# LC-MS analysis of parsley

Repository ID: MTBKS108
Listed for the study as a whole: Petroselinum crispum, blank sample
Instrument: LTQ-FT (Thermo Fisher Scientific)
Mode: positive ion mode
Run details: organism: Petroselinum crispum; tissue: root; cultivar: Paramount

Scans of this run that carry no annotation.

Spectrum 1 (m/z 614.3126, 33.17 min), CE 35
strong (>30%): 439.4323 367.3722 597.1552 595.7588 515.1752 585.4943 596.3786 569.5779
medium (5-30%): 519.8484 485.2855 570.5613 581.7424 541.9368 476.7898 506.2033 446.3074 481.3437 551.1110 312.2178 353.3715 400.3913 440.8515

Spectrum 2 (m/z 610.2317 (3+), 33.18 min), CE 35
strong (>30%): 592.3661 591.4326 575.3144 477.0594 593.4722 679.0378
medium (5-30%): 534.5029 236.5677 547.5231 856.5817 447.2861 574.3989 509.3047 369.3055 600.5261 338.2974 237.2029 504.2132 555.0482 218.1246 319.0236 561.4111

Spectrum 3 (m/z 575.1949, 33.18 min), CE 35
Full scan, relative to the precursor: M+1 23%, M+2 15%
strong (>30%): 237.0428
medium (5-30%): 557.2316 556.4625 205.1542 163.1370 554.0712 529.1581 494.2541 399.2851 531.2748 539.4817
weak (<5%): 201.1866 509.8426 218.9825 442.2026 217.1173 456.1378 443.3744 489.4531 538.0135 305.1104 565.4725

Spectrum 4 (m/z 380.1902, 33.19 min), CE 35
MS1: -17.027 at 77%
strong (>30%): 362.3499 305.1918 201.0284 363.1037 125.0582
medium (5-30%): 129.0819 306.2324 333.3688 216.1435 286.1109 370.9697 218.1658 336.1375 287.1297
weak (<5%): 217.0035 347.2303 315.2938 308.0447 348.1657 130.0907 341.8947 112.0196

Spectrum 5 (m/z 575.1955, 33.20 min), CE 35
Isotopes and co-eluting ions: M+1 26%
strong (>30%): 237.1339
medium (5-30%): 565.7853 399.1586 557.4636 201.0412 163.1551
weak (<5%): 556.5723 395.2977 563.3083 178.8624 566.3914 410.4115 529.9871 385.1547 545.3920 412.2599 413.4684 480.9722 485.2560 479.1943 460.3291

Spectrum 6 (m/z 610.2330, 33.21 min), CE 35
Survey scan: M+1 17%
strong (>30%): 575.2085 592.3928 237.1307 447.9457 361.9323 591.4067
medium (5-30%): 426.1803 477.6900 205.1774 565.1556 433.8608 355.0687 476.4271 405.3635 481.2936 332.9249 315.3802 556.2261 574.4028 573.4282 536.2863 233.1066

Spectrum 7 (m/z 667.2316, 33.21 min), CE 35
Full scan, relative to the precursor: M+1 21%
strong (>30%): 205.0779
medium (5-30%): 188.1408 337.1920 499.3212 649.3630 627.5222 639.4616 247.0828
weak (<5%): 300.9654 648.3812 543.0931 372.0176 504.9674 367.3448 309.1020 450.3865 497.2396 656.0219

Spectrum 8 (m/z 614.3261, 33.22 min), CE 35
strong (>30%): 439.3392 596.3520
medium (5-30%): 367.1133 595.5148 591.6026 539.8588 473.1927 347.4017 560.1490 589.9762 341.2604 498.3672 524.7747 342.1960 456.2777 540.9788 501.2476 588.7675 458.5563 569.3766 552.6290 605.4724

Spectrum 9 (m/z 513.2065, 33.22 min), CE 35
strong (>30%): 205.1410 188.0903
medium (5-30%): 494.7392 495.3979 477.2872 351.1800 370.8491 488.8071 309.2488 316.2198 423.2004
weak (<5%): 440.7847 392.2204 308.1869 407.4629 146.1315 315.2609 384.2993 496.5318 335.1077 504.1336 361.3749

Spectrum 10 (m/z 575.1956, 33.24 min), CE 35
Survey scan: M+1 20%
strong (>30%): 237.0664
medium (5-30%): 557.4102 163.0081 205.0786 556.2187 567.3568 219.1373
weak (<5%): 201.0823 398.9879 203.9134 248.8102 529.2142 245.1470 481.9609 551.9731

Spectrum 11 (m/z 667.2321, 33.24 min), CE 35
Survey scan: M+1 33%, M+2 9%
strong (>30%): 205.1075
medium (5-30%): 188.1122 648.4971 499.2112
weak (<5%): 649.5152 491.1564 337.2061 584.7967 627.7737 534.6944 390.8246 258.9366 606.8778 505.4515 612.6696

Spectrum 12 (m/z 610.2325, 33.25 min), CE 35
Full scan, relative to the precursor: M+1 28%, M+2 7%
strong (>30%): 574.7515 205.0922 591.3529 592.3979 447.3292
medium (5-30%): 237.0162 575.5414 477.7347 480.5125 269.1764 522.3244 589.5574 479.0356 481.4131 539.3111 548.2497 536.4529 308.1310 406.3924 362.1994 498.4413 355.1173

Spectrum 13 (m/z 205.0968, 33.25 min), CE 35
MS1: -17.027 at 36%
strong (>30%): 188.0161

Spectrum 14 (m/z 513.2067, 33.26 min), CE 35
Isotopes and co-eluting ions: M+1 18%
strong (>30%): 205.1058 188.0967
medium (5-30%): 495.3416 469.2416 308.9183
weak (<5%): 506.1909 494.3616 145.8622 349.2968 472.0956 496.2875 477.4997 478.3080 374.8861 425.2211 471.2015 351.2910

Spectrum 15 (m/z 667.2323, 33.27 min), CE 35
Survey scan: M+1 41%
strong (>30%): 205.0005
medium (5-30%): 188.0609 648.3957 649.4400 499.0289 337.1915
weak (<5%): 630.6306 371.3059 535.2886 576.5941 652.1170 627.6408

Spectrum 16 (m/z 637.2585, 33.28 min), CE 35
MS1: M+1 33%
strong (>30%): 205.0845 188.1442
medium (5-30%): 619.3992
weak (<5%): 618.1403 433.0677 507.3883 508.5043 504.3185 601.7319 489.4597 605.2358

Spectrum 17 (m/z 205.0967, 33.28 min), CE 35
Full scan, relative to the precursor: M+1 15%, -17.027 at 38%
strong (>30%): 188.0400

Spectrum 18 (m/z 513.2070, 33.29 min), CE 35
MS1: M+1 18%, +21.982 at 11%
strong (>30%): 205.1166 187.9977
medium (5-30%): 495.1981 494.5506
weak (<5%): 309.0394 503.8032 344.0618 388.0958 455.9047 351.1219 439.3642 383.2007 299.8738 451.1079 336.3773 477.7045 399.1380 380.4692 467.0739 469.3382 345.1038 410.3956

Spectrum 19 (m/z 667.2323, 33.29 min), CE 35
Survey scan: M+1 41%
strong (>30%): 205.0162
medium (5-30%): 188.0952 630.1991 206.1859 189.1291 650.3604 337.2755 648.5105 499.2675
weak (<5%): 649.5542 631.2416 521.4113 595.0148 536.0526 452.2557 623.3192 492.1071 463.7963 538.0887 606.0876 570.4216 485.4663

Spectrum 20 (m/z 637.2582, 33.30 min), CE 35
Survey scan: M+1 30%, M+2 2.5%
strong (>30%): 205.1420 188.0469
weak (<5%): 618.2974 503.7857 507.5530

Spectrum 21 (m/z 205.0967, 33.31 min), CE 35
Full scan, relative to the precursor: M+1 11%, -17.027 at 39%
strong (>30%): 188.0195

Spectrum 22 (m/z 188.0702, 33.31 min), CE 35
strong (>30%): 146.0079
medium (5-30%): 144.0498
weak (<5%): 170.0565

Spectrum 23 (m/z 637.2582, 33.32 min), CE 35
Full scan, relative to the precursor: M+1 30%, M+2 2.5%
strong (>30%): 205.0315 188.0407
medium (5-30%): 206.1609
weak (<5%): 432.8000 189.1153 271.0044 457.8630 620.3091

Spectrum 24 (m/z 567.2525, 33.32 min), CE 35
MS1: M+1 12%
strong (>30%): 205.0884 188.0899
weak (<5%): 549.3947

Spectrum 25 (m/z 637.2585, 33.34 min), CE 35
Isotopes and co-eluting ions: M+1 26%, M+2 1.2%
strong (>30%): 205.0941 188.0881
weak (<5%): 504.2770 433.2036 270.9855 508.0698 505.2328 604.2404

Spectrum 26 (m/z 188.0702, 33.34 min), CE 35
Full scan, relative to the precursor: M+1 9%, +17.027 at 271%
strong (>30%): 146.0131
medium (5-30%): 144.0979
weak (<5%): 170.0965

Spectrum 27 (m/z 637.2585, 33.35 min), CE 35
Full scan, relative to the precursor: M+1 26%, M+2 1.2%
strong (>30%): 205.0315 188.0162
medium (5-30%): 206.1049
weak (<5%): 189.0138 337.2366 619.4222 432.9320

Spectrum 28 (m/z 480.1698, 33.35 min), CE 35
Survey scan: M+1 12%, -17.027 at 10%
strong (>30%): 205.0738 462.3628 276.1704
medium (5-30%): 330.9713 434.5256 394.1133 188.1266 145.8279 317.9309 471.2802 382.6805 468.3636 351.0875 388.0316 463.4081 445.0337 444.2915 395.2603 377.1975 378.9990 386.3716 418.3566

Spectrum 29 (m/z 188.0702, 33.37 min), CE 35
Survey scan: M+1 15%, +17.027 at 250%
strong (>30%): 145.9825
medium (5-30%): 144.0233
weak (<5%): 170.0005

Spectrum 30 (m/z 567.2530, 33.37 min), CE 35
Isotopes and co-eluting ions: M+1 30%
strong (>30%): 205.0072 188.1075

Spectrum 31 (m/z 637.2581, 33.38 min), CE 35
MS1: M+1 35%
strong (>30%): 205.0483 188.0066
medium (5-30%): 206.0939
weak (<5%): 271.0242 433.2371 505.1234

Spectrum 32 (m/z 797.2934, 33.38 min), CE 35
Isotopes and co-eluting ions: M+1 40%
strong (>30%): 575.2047 237.0854
medium (5-30%): 779.3162 734.9010 710.5441 593.3520 635.0145 668.4921 752.5263 439.5056 399.2415 761.1588 342.2560 508.5184 764.4685 641.1188
weak (<5%): 736.2313 518.7856 504.4925 721.6325 715.5293 757.4431

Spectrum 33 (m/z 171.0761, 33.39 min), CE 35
strong (>30%): 153.0327 130.0309 135.0835 89.0006
medium (5-30%): 142.9832 109.1327 113.0859 107.0304 141.0549 94.9353 72.0669 154.0671 128.9201 123.0600
weak (<5%): 138.9774 111.0100 125.0751 93.0848 97.0202 125.9613 148.0034 99.0397

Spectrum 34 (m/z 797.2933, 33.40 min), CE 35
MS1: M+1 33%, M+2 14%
strong (>30%): 575.1509 237.0959
medium (5-30%): 778.9354 753.5059 760.2984 643.6451 508.8521 757.8460 645.8244 665.3306 399.1668 621.0018 764.8906 719.3535 553.8341 617.3751
weak (<5%): 389.4528 704.8326 517.0474 612.5689 722.8370 395.2328

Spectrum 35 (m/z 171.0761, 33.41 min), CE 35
strong (>30%): 153.0405 135.0579 89.0746 130.0311
medium (5-30%): 108.9868 143.0316 153.9916 123.0455 129.1367 72.0388 93.0893 139.0981
weak (<5%): 141.0265 112.9724 115.0745 126.1134 125.0775 107.0323 156.1698

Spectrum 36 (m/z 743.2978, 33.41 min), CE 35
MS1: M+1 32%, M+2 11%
strong (>30%): 724.8539 725.5596 581.4074 685.3817 329.3312 580.3600
medium (5-30%): 564.3731 707.2383 448.2499 669.8428 340.7141 651.3632 605.3289 427.1731 698.1111 668.3242 636.6303 689.3237 503.1426 511.3828 566.3452 696.7907

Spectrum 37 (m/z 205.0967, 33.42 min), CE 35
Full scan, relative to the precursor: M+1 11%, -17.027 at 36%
strong (>30%): 189.0341
weak (<5%): 188.0199

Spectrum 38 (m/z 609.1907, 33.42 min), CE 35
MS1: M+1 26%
strong (>30%): 205.0904 188.1259
medium (5-30%): 591.3984 379.1047 590.7872 564.2083 343.3902 532.6929 447.3904 599.9105 269.2097 528.5726 446.3076 508.5616 563.5607 586.3900
weak (<5%): 522.4927 377.2755 277.1548 572.9186 491.2658 479.3398

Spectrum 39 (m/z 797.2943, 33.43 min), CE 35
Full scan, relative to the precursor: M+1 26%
strong (>30%): 575.2281 237.0150
medium (5-30%): 779.2934 730.1570 699.1134 785.2818 574.5388 721.2924 438.9399 560.8907 395.2216 411.7542 399.2966
weak (<5%): 624.2266 761.1909 434.3047 733.5225 710.7539 536.2903 598.9346 558.5065 711.4271

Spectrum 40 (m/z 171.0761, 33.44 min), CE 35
strong (>30%): 153.0484 135.0799 89.0480 130.0235
medium (5-30%): 109.0213 143.0644 72.0398 110.9635 139.0352 123.0860
weak (<5%): 154.0645 125.1407 112.9721 129.0169 95.1090 92.9825 126.9924 96.9907 116.0419

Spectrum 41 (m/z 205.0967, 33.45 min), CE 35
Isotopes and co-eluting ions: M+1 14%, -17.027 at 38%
strong (>30%): 189.0326
medium (5-30%): 188.2990

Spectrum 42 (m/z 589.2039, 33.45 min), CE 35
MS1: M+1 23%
strong (>30%): 205.0216 187.9789
medium (5-30%): 459.3789 571.4573 570.3265
weak (<5%): 457.3967 456.2888

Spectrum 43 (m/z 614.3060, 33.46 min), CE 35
strong (>30%): 439.2322 595.3945 205.1396 405.8669 596.3367 393.2200 341.2696
medium (5-30%): 568.3563 330.2710 567.6755 426.3076 438.2667 348.1351 590.6032 407.0170 597.2704 410.4404 451.2599 437.1395 473.3004 499.9199 457.3777

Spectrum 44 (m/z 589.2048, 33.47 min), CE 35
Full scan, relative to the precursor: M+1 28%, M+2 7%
strong (>30%): 205.0209 188.1292
medium (5-30%): 570.4243
weak (<5%): 571.4059 441.1539 459.2712 457.3824

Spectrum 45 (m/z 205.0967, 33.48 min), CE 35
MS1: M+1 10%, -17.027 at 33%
strong (>30%): 189.0095

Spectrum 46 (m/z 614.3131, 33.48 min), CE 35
strong (>30%): 439.2857 596.2249 410.2373 394.2028 577.5273 605.5040 493.1660
medium (5-30%): 438.1069 578.3923 348.0920 285.2029 332.3625 489.9303 602.5632 528.3836 205.1170 406.2144 453.4225 456.2194 349.1662 434.8726 537.7059

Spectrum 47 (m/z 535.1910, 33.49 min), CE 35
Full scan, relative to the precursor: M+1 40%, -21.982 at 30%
strong (>30%): 205.0274 188.0809 517.3450
medium (5-30%): 373.2026 425.8313 430.3251 412.3004 396.2606 516.5966 499.3649 394.3237 378.3137 518.2889 405.2802 387.4608 384.3263 325.1970 440.2733 468.7231 453.9478 481.4860 331.1002

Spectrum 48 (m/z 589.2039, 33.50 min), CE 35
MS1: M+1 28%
strong (>30%): 205.0910 188.0890
medium (5-30%): 571.4123
weak (<5%): 545.3743 556.4374 570.3968 170.0990

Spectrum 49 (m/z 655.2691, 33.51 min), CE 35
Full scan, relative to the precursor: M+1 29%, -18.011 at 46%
strong (>30%): 205.0769
medium (5-30%): 188.0350 414.9931 397.1216 432.8721 379.3362 598.0466
weak (<5%): 637.4049 492.4990 611.4317 476.2126 231.1146 371.2283 493.2581 277.1323 549.4606 351.3439 259.1421 383.3451 636.2532 248.8619 239.1229

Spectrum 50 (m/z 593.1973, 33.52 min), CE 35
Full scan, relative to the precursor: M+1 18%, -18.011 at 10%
strong (>30%): 205.1050 188.1105
medium (5-30%): 575.2587 574.3007
weak (<5%): 371.0815 344.2509

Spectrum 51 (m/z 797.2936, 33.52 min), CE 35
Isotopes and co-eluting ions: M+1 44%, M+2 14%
strong (>30%): 575.1594 237.0026 576.2678
medium (5-30%): 779.9511 689.3404 238.0879 574.2672 747.8005 669.2935 503.5253 558.9326 754.1921 375.3866 780.6496 398.9319 491.4889 727.3251
weak (<5%): 253.1356 459.1362 468.3604 781.3419 782.9332

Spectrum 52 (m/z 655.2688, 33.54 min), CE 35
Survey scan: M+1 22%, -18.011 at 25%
strong (>30%): 205.0860 188.1188
medium (5-30%): 415.0185 397.1439 379.1554
weak (<5%): 248.8662 432.4969 433.1204 619.3152 230.8618 637.3471 275.0810 212.9229

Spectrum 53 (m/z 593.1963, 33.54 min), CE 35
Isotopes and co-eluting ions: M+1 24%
strong (>30%): 205.1167 188.0882
weak (<5%): 344.2350 575.5121 430.3293 574.7137

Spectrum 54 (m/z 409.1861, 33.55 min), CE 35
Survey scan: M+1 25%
strong (>30%): 205.0321 188.0727
medium (5-30%): 391.2136 363.1950
weak (<5%): 390.2415 392.1851 146.1017

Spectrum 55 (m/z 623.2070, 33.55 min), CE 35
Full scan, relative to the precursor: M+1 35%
strong (>30%): 205.0985 188.1210
medium (5-30%): 280.1391 605.2698 460.1658
weak (<5%): 604.4920 419.2198 216.1018 614.1656

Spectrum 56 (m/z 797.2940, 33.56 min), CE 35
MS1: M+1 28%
strong (>30%): 575.1872 237.1303 576.1692
medium (5-30%): 238.1185 764.1675 753.4464 561.4764 780.4058 703.1603 669.2773 754.5609 504.1171 710.7421 682.8616 410.8888 760.5370 591.2993 464.9674 779.4382 236.2951 343.3237 594.5169

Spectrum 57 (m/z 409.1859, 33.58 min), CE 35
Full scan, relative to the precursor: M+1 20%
strong (>30%): 205.0074 188.1006
medium (5-30%): 391.2851 363.1656
weak (<5%): 390.4037

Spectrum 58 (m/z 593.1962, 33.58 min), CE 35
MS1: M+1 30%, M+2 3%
strong (>30%): 205.0601 188.0359
medium (5-30%): 206.0446
weak (<5%): 189.1307

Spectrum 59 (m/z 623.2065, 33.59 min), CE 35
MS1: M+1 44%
strong (>30%): 205.0526 187.9964
medium (5-30%): 418.2211 280.1833
weak (<5%): 604.4991 460.1688 419.2686 374.2438 255.0851 453.1249 605.1996 234.1289 401.2692 383.1828 549.9540 475.9004

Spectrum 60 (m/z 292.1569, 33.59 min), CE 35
strong (>30%): 171.1031 274.1384 135.0386 153.0958
medium (5-30%): 203.1146 122.0181 275.0504 107.0931 108.9959
weak (<5%): 93.0116 123.1378 256.1947 95.0916 185.1264

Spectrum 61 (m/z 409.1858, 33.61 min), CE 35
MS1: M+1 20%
strong (>30%): 205.1038 188.0273
weak (<5%): 391.3432 146.0972 363.1440 390.6857

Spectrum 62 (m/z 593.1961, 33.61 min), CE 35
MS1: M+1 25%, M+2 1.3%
strong (>30%): 205.0428 188.0229
medium (5-30%): 206.1504
weak (<5%): 189.0893

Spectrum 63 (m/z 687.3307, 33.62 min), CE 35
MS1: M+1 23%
strong (>30%): 669.3934 205.0195 646.1973 339.0037
medium (5-30%): 482.5875 652.9391 285.1982 675.5579 350.6959 483.2004 525.4803 332.8769 555.1552 320.8043 650.5224 657.0895 259.0845 442.1697 465.3013 446.1266 524.0948 670.2599
